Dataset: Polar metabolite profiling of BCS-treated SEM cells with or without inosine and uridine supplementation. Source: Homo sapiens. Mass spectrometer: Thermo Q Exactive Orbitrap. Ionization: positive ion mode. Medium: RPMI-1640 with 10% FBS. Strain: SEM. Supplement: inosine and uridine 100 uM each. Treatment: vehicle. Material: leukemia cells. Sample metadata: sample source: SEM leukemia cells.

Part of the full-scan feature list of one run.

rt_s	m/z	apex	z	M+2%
377	258.108	1.8e5	-	-
377	242.066	1.7e5	-	-
377	384.139	1.6e5	-	-
377	246.061	1.6e5	-	-
377	227.066	1.2e5	-	-
377	582.147	1.0e5	-	-
378	301.031	4.7e5	-	-
378	447.054	3.9e5	-	-
378	217.118	3.0e5	-	-
378	116.038	2.8e5	-	-
378	245.076	2.5e5	-	-
378	433.108	2.1e5	-	-
378	266.084	1.9e5	-	-
378	554.116	1.6e5	-	-
378	446.155	1.4e5	-	-
378	408.113	1.4e5	-	-
378	188.055	1.2e5	-	-
378	214.082	1.0e5	-	-
378	114.055	9.9e4	-	-
379	303.082	6.0e5	-	-
379	167.081	4.2e5	-	-
379	155.010	4.2e5	-	-
379	256.092	2.9e5	-	-
379	158.045	2.7e5	-	-
379	87.044	2.6e5	-	-
379	182.048	2.6e5	-	-
379	538.004	2.5e5	-	-
379	308.133	2.4e5	-	-
379	262.965	2.4e5	-	-
379	272.076	2.1e5	-	-
379	71.013	1.9e5	-	-
379	244.094	1.9e5	-	-
379	423.092	1.8e5	-	-
379	258.080	1.7e5	-	-
379	229.082	1.6e5	-	-
379	164.092	1.5e5	-	-
379	306.081	1.5e5	-	-
379	213.087	1.5e5	-	-
379	318.081	1.4e5	-	-
379	201.039	1.4e5	-	-
